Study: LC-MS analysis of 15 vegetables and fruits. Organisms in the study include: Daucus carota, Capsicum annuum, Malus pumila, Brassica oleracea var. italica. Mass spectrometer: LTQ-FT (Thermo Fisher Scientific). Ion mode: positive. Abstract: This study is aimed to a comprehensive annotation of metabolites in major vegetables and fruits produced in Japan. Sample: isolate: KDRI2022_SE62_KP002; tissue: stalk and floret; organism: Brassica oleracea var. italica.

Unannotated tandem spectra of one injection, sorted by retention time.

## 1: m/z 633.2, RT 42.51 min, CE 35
strong (>30%): 309.0 471.0
medium (5-30%): 291.0 347.1 615.3
weak (<5%): 329.1 373.3 385.3 453.2 471.6 494.4 504.2 508.4 517.1 535.6 546.8 552.2 556.6 560.4 562.2 582.1 587.6 596.5 597.4 600.6 602.4 614.5 618.7

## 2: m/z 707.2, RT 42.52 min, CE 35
strong (>30%): 207.0 339.1 369.0
medium (5-30%): 321.0 543.6 544.4 545.3 653.4 663.9 688.5 689.5 698.3
weak (<5%): 332.9 378.1 401.1 406.3 421.1 434.7 527.2 552.9 558.2 577.0 626.1 636.5 643.2 671.0 682.9 690.2

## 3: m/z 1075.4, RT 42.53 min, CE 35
strong (>30%): 1045.1 1056.6 1057.6 1060.4
medium (5-30%): 575.3 580.8 607.4 994.9 1007.6 1018.5 1021.8 1029.8 1031.9 1034.6 1037.5 1039.4 1040.4 1042.3 1045.9 1048.2 1049.0 1051.0 1051.7 1055.1 1058.5 1059.6 1061.6 1062.5

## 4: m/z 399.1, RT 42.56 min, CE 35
strong (>30%): 237.0
medium (5-30%): 129.9 143.9 176.9 204.9
weak (<5%): 147.0 160.0 206.0 229.0 284.1 334.0 335.1 348.7 366.1 367.0 368.0 380.5 381.3

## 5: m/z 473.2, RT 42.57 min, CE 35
strong (>30%): 455.3
medium (5-30%): 147.0 175.1 206.5 233.2 240.8 243.0 261.1 295.4 297.0 310.1 342.1 356.3 385.2 389.3 392.4 393.1 397.8 400.0 411.2 423.8 428.5 429.4 434.3 437.4 443.2 445.0 450.1

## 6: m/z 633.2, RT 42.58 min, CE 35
strong (>30%): 309.2 471.1 615.3
medium (5-30%): 290.9 308.5 347.1 433.2 452.9 486.5 529.4 537.8 575.6 601.3 614.6
weak (<5%): 230.9 302.9 484.6 536.0 558.4 568.1 569.4 571.3 588.5 589.3 597.1 603.4 604.2 616.3

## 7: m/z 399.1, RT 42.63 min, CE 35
strong (>30%): 236.9
medium (5-30%): 129.9 144.1 147.0 176.9 204.9 206.0 353.4 381.4
weak (<5%): 157.2 160.0 179.3 202.6 217.1 219.2 334.3 336.4 338.2 349.4 360.6 366.1 368.2 370.7 375.8 380.2 383.2 390.5 391.2

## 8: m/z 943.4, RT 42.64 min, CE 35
strong (>30%): 599.1 737.3 899.4 910.9 924.3 925.0
medium (5-30%): 345.2 584.3 614.5 668.4 684.5 694.3 733.5 740.8 759.6 766.1 780.4 781.3 802.1 825.6 838.0 844.8 876.3 881.3 886.4 896.1 906.4 928.1

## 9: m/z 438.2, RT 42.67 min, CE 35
strong (>30%): 204.0 205.1 206.1 293.2 294.2 422.3 423.3
medium (5-30%): 146.9 147.9 149.0 218.0 219.1 275.2 276.1 277.1 292.2 421.5
weak (<5%): 172.1 203.4 220.1 221.0 222.1 223.2 236.1 274.2 318.2 319.2 320.3

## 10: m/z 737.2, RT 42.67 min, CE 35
strong (>30%): 207.1 351.1 369.1 421.0 583.2 717.7
medium (5-30%): 225.1 235.2 247.1 277.0 333.1 403.1 413.3 547.4 557.7 574.2 575.2 596.3 616.5 623.9 684.9 692.9 700.5 701.2 704.7 708.2 718.8 719.6

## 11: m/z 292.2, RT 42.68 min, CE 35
strong (>30%): 204.0 275.2
medium (5-30%): 218.0 221.1 235.1 274.3
weak (<5%): 111.9 129.0 146.2 147.1 155.0

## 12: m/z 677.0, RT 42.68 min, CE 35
strong (>30%): 339.0 409.2 468.7 525.8 562.5 609.2 632.7 640.1 652.5 653.2 658.3 665.3
medium (5-30%): 224.0 315.1 390.8 431.9 437.1 459.0 470.3 490.7 501.3 572.3 605.7 630.4 633.9 646.5 659.2 668.1

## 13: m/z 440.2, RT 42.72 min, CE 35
strong (>30%): 204.1 205.0 206.1 293.2 294.2 422.3 423.4
medium (5-30%): 146.9 147.9 149.0 218.0 219.0 274.3 275.2 276.1 277.2 292.2 421.5
weak (<5%): 155.0 172.1 173.1 220.0 221.0 222.1 318.1 319.1 320.2

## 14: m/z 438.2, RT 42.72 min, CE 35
strong (>30%): 204.0 292.2
medium (5-30%): 146.9 218.1 274.2 275.2 420.3 421.3
weak (<5%): 172.0 221.1 318.3

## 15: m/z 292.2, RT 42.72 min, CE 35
strong (>30%): 204.1 275.2
medium (5-30%): 218.0 221.1 235.2 274.3
weak (<5%): 112.0 129.1 146.1 146.9 155.0

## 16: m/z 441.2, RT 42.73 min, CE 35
strong (>30%): 203.9 205.0 206.0 207.1 293.2 294.2 295.2 423.3 424.3
medium (5-30%): 146.9 147.9 149.0 219.1 220.2 221.1 275.2 276.1 277.2 292.2
weak (<5%): 149.9 218.1 274.2 278.2 319.1 320.2 321.2 421.4 422.3

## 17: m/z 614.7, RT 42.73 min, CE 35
strong (>30%): 452.3 596.3
medium (5-30%): 210.2 285.0 289.2 311.2 357.0 411.0 435.1 450.1 462.2 467.9 495.1 497.7 498.4 524.5 532.1 533.1 552.5 560.3 565.3 570.1 578.4 579.2 587.4 592.3 597.3 598.2

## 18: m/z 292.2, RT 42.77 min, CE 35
strong (>30%): 204.1 275.1
medium (5-30%): 218.0 221.0 235.1 274.3
weak (<5%): 112.0 129.0 146.0 147.0 155.0

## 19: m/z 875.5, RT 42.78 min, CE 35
strong (>30%): 641.5 710.6 711.4 728.3 729.5 856.9
medium (5-30%): 417.3 438.3 493.3 550.0 557.3 576.7 582.0 582.6 602.4 606.3 640.4 658.4 670.6 671.4 727.5 755.3 768.9 793.3 830.6 835.9 842.9 858.7

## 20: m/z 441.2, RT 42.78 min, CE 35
strong (>30%): 204.0 205.1 206.1 207.1 293.2 294.2 295.2 423.3 424.3
medium (5-30%): 146.9 147.9 148.9 219.1 220.1 275.2 276.2 277.2 278.2 292.2
weak (<5%): 150.0 218.0 221.1 274.3 318.4 319.3 320.1 321.3 421.4

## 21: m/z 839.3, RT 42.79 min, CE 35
strong (>30%): 369.1 471.1
medium (5-30%): 309.1 351.0 677.0
weak (<5%): 234.9 291.1 308.4 427.5 436.2 490.4 515.3 564.9 593.5 656.6 689.2 691.1 705.0 719.6 730.5 733.0 760.1 792.5 801.9 820.7 821.5 822.7 824.8

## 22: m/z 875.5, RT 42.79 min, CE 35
strong (>30%): 326.8 369.3 476.4 487.7 552.6 618.2 641.3 659.3 660.3 691.4 710.8 714.3 720.5 729.6 754.1 821.8 839.8 857.7 858.5 863.8
medium (5-30%): 415.4 583.1 728.7 743.5 774.0 825.2 831.5 840.7

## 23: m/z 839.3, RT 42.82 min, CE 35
strong (>30%): 309.1 369.1 471.1
medium (5-30%): 290.9 351.2 368.4 677.0 820.6
weak (<5%): 287.1 333.2 421.1 492.3 531.2 565.3 592.3 613.4 688.4 704.4 763.1 764.1 778.7 780.9 787.7 799.1 803.1 817.6 821.2 826.1

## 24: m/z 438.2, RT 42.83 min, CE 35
strong (>30%): 204.0 292.1
medium (5-30%): 146.9 218.1 274.2 275.2 420.3 421.2
weak (<5%): 172.0 221.1 318.2

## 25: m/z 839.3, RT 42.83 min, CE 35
strong (>30%): 369.1 471.0
medium (5-30%): 309.1 370.0 472.0 492.2 493.2 515.1 727.3 772.2 794.5 821.6 822.7
weak (<5%): 310.2 351.0 367.3 436.0 465.4 583.3 606.8 677.0 712.0 716.9 721.7 779.6 791.3 804.2 827.0

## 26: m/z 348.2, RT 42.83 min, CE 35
strong (>30%): 201.0 273.2 317.1 330.1 331.2
medium (5-30%): 174.0 272.6 288.1
weak (<5%): 111.9 113.1 114.2 138.8 157.1 158.0 159.1 175.1 256.1 269.3 270.1 289.1 299.1 300.2 313.4

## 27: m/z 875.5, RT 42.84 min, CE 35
strong (>30%): 574.4 677.3 710.8 712.6 728.5 729.4 757.6 838.5 840.3 857.3 863.2
medium (5-30%): 308.1 418.2 512.0 542.1 544.3 553.6 556.9 583.0 584.3 639.4 640.5 651.5 654.4 671.4 672.5 688.9 731.7

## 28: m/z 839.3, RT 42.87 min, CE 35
strong (>30%): 309.1 369.0 471.1
medium (5-30%): 291.0 350.9 677.1
weak (<5%): 261.1 363.4 452.9 492.3 511.4 515.1 556.6 614.1 700.1 753.0 774.3 802.9 811.1 815.2 821.3

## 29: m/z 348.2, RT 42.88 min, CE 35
strong (>30%): 201.1 273.1 317.1 330.2 331.1
medium (5-30%): 174.1 288.1
weak (<5%): 112.0 113.0 139.0 157.1 158.0 159.0 173.1 175.1 256.2 269.1 270.1 289.2 299.1 300.2 313.1

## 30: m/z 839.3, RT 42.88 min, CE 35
strong (>30%): 309.1 369.2 471.0
medium (5-30%): 351.2 370.1 472.0 492.2 677.2 821.1 824.4
weak (<5%): 261.3 290.9 292.3 413.2 466.3 493.2 515.2 576.1 617.8 676.1 733.0 758.9 774.9 791.7 809.3 813.6 822.4 831.2
